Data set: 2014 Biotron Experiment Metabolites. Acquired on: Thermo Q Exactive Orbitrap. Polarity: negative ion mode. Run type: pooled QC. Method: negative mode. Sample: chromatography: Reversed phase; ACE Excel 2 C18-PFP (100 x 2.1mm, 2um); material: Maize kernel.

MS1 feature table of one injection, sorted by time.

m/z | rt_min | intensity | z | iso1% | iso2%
112.972 | 2.50 | 3.2e4 | - | - | -
328.906 | 2.51 | 1.8e4 | - | - | -
92.006 | 2.51 | 1.5e5 | - | - | -
90.993 | 2.51 | 6.4e4 | - | - | -
88.966 | 2.51 | 2.4e4 | - | - | -
168.926 | 2.51 | 1.6e4 | - | - | -
134.993 | 2.52 | 3.0e4 | - | - | -
111.031 | 2.52 | 1.6e4 | - | - | -
194.988 | 2.53 | 1.8e4 | - | - | -
246.923 | 2.53 | 1.7e4 | - | - | -
129.056 | 2.53 | 1.6e4 | - | - | -
232.974 | 2.57 | 1.6e4 | - | - | -
160.842 | 2.57 | 1.6e4 | - | - | -
386.816 | 2.57 | 1.6e4 | - | - | -
100.004 | 2.58 | 1.1e5 | - | - | -
91.027 | 2.58 | 2.2e4 | - | - | -
250.915 | 2.58 | 1.8e4 | - | - | -
292.950 | 2.58 | 1.6e4 | - | - | -
355.819 | 2.58 | 1.5e4 | - | - | -
78.958 | 2.59 | 3.8e4 | - | - | -
134.993 | 2.60 | 3.2e4 | - | - | -
141.019 | 2.60 | 1.7e4 | - | - | -
524.847 | 2.60 | 1.6e4 | - | - | -
112.972 | 2.61 | 3.1e4 | - | - | -
302.898 | 2.61 | 2.3e4 | - | - | -
88.997 | 2.62 | 2.9e4 | - | - | -
91.013 | 2.62 | 2.6e4 | - | - | -
90.980 | 2.62 | 2.3e4 | - | - | -
92.007 | 2.64 | 1.5e5 | - | - | -
112.982 | 2.66 | 5.7e4 | - | - | -
134.993 | 2.66 | 2.8e4 | - | - | -
306.926 | 2.67 | 1.3e5 | - | - | -
146.947 | 2.67 | 9.5e4 | - | - | -
128.980 | 2.67 | 6.1e4 | - | - | -
240.910 | 2.67 | 5.5e4 | - | - | -
312.895 | 2.67 | 1.8e4 | - | - | -
189.889 | 2.71 | 3.5e4 | - | - | -
190.904 | 2.71 | 3.1e4 | - | - | -
92.007 | 2.72 | 1.6e5 | - | - | -
302.896 | 2.72 | 2.6e4 | - | - | -
90.993 | 2.72 | 6.2e4 | - | - | -
326.878 | 2.72 | 1.8e4 | - | - | -
155.977 | 2.72 | 1.7e4 | - | - | -
78.958 | 2.73 | 3.6e4 | - | - | -
302.898 | 2.73 | 2.3e4 | - | - | -
113.018 | 2.75 | 2.3e4 | - | - | -
100.004 | 2.75 | 1.1e5 | - | - | -
318.829 | 2.75 | 4.6e4 | - | - | -
112.972 | 2.75 | 3.2e4 | - | - | -
111.009 | 2.75 | 2.5e4 | - | - | -
88.978 | 2.76 | 3.0e4 | - | - | -
134.993 | 2.76 | 2.7e4 | - | - | -
249.918 | 2.76 | 1.6e4 | - | - | -
88.966 | 2.78 | 2.3e4 | - | - | -
390.901 | 2.78 | 2.3e4 | - | - | -
134.993 | 2.79 | 2.8e4 | - | - | -
75.008 | 2.80 | 7.0e4 | - | - | -
90.980 | 2.80 | 2.3e4 | - | - | -
442.893 | 2.80 | 1.5e4 | - | - | -
98.955 | 2.81 | 1.6e4 | - | - | -
330.880 | 2.81 | 1.9e4 | - | - | -
214.934 | 2.82 | 1.8e4 | - | - | -
464.869 | 2.82 | 1.7e4 | - | - | -
232.935 | 2.82 | 1.5e4 | - | - | -
340.937 | 2.83 | 1.5e4 | - | - | -
112.954 | 2.86 | 2.3e4 | - | - | -
302.896 | 2.86 | 2.7e4 | - | - | -
120.020 | 2.86 | 1.6e4 | - | - | -
100.004 | 2.87 | 1.0e5 | - | - | -
266.905 | 2.87 | 3.3e4 | - | - | -
328.906 | 2.87 | 2.0e4 | - | - | -
159.894 | 2.88 | 1.9e4 | - | - | -
138.907 | 2.88 | 1.5e4 | - | - | -
113.017 | 2.89 | 2.2e4 | - | - | -
190.888 | 2.89 | 1.6e4 | - | - | -
96.960 | 2.90 | 1.8e5 | - | - | -
222.947 | 2.90 | 3.1e4 | - | - | -
89.010 | 2.90 | 2.7e4 | - | - | -
298.916 | 2.90 | 2.1e4 | - | - | -
508.875 | 2.90 | 1.8e4 | - | - | -
75.008 | 2.92 | 7.5e4 | - | - | -
112.972 | 2.92 | 3.3e4 | - | - | -
90.992 | 2.93 | 6.5e4 | - | - | -
134.993 | 2.93 | 2.5e4 | - | - | -
111.009 | 2.93 | 2.3e4 | - | - | -
219.893 | 2.93 | 2.0e4 | - | - | -
117.986 | 2.94 | 2.0e4 | - | - | -
134.993 | 2.95 | 2.4e4 | - | - | -
111.009 | 2.95 | 2.5e4 | - | - | -
264.928 | 2.96 | 1.5e4 | - | - | -
379.921 | 2.97 | 1.5e4 | - | - | -
313.946 | 2.97 | 1.9e4 | - | - | -
256.937 | 2.98 | 2.2e4 | - | - | -
145.942 | 2.98 | 2.0e4 | - | - | -
91.013 | 3.00 | 3.2e4 | - | - | -
178.884 | 3.00 | 2.8e4 | - | - | -
290.907 | 3.01 | 1.6e4 | - | - | -
134.993 | 3.02 | 2.5e4 | - | - | -
91.027 | 3.02 | 2.2e4 | - | - | -
90.981 | 3.02 | 2.0e4 | - | - | -
